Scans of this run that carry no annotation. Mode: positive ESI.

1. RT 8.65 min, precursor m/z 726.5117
93.0697, 42 / 95.0851, 47 / 121.1016, 77 / 147.1164, 53 / 183.0437, 112 / 335.2572, 65 / 337.2739, 66 / 339.2957, 58 / 597.4891, 83 / 598.4900, 51 / 599.5029, 999 / 600.5068, 444 / 601.5028, 53

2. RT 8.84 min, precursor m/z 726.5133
95.0878, 61 / 109.1032, 69 / 121.1043, 52 / 123.1175, 77 / 135.1166, 44 / 149.1339, 46 / 183.0427, 144 / 261.2203, 40 / 263.2369, 65 / 337.2749, 109 / 339.2917, 64 / 597.4791, 119 / 598.4877, 40 / 599.5031, 999 / 600.5087, 423 / 601.5141, 102 / 723.4858, 41

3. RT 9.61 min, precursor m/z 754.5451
184.0743, 15 / 573.4887, 7 / 574.4781, 7 / 754.5448, 999

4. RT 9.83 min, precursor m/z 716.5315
148.9984, 577 / 261.2180, 103 / 262.2552, 190 / 280.2625, 189 / 298.2742, 309 / 313.2723, 76 / 316.2845, 177 / 536.5045, 657 / 537.5070, 315 / 554.5170, 429 / 555.5178, 145 / 573.4885, 999 / 574.4908, 295 / 575.5067, 204 / 576.5117, 88 / 587.4946, 73 / 595.4722, 414 / 599.5038, 121

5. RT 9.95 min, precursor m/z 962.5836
681.3474, 107 / 905.7625, 69 / 907.7515, 101 / 962.5912, 999

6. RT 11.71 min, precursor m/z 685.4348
685.4370, 999

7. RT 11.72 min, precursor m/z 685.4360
683.4447, 10 / 685.4351, 999

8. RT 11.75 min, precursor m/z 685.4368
685.4363, 999

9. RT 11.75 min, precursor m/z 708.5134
439.2052, 86 / 495.2667, 590 / 496.2728, 191 / 551.3294, 825 / 552.3337, 304 / 553.3359, 61 / 607.3922, 999 / 608.3947, 426 / 609.4004, 82 / 663.4534, 844 / 664.4575, 410 / 665.4630, 87

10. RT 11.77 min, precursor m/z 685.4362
685.4360, 999

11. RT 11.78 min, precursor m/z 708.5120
439.2037, 87 / 495.2672, 631 / 496.2695, 212 / 551.3290, 895 / 552.3325, 343 / 553.3360, 67 / 607.3917, 999 / 608.3940, 412 / 609.3980, 91 / 663.4545, 873 / 664.4565, 406 / 665.4600, 95

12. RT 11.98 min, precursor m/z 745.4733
148.9980, 307 / 170.9805, 57 / 301.2151, 70 / 302.2134, 41 / 443.2534, 52 / 465.2415, 41 / 467.2591, 103 / 489.2361, 104 / 575.4957, 130 / 601.5164, 112 / 619.4822, 42 / 621.4858, 43 / 623.5040, 164 / 743.4410, 43 / 745.4759, 999

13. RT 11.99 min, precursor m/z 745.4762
148.9975, 370 / 301.2143, 82 / 325.2103, 56 / 443.2454, 46 / 465.2353, 45 / 467.2508, 138 / 489.2391, 53 / 575.5056, 116 / 601.5268, 98 / 602.5185, 38 / 621.4869, 47 / 623.4989, 135 / 624.5150, 63 / 743.4637, 40 / 745.4767, 999

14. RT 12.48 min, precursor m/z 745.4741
148.9989, 208 / 170.9836, 63 / 301.2138, 96 / 325.2114, 81 / 443.2544, 48 / 465.2416, 67 / 467.2543, 141 / 489.2347, 115 / 575.5090, 97 / 599.4952, 45 / 601.5106, 66 / 623.5053, 198 / 743.4642, 72 / 745.4717, 999

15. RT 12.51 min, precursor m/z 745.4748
148.9970, 212 / 170.9786, 54 / 301.2102, 70 / 443.2593, 54 / 467.2488, 84 / 468.2499, 39 / 489.2349, 193 / 490.2450, 41 / 575.5056, 146 / 576.5095, 82 / 601.5176, 117 / 623.5037, 70 / 743.4663, 63 / 745.4736, 999

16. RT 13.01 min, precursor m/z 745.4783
148.9980, 180 / 170.9801, 65 / 265.2512, 29 / 301.2141, 72 / 302.2136, 27 / 325.2088, 53 / 326.2155, 38 / 465.2376, 46 / 467.2519, 76 / 489.2358, 107 / 490.2430, 33 / 575.5018, 43 / 601.5196, 71 / 623.5016, 102 / 624.5109, 37 / 709.3827, 40 / 743.4559, 89 / 745.4749, 999

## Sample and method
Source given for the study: food metagenome
MS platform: maXis
Material: food
Method: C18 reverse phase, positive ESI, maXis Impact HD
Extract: ethanol-water
Data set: GFOP - Food - Plate1-26;28
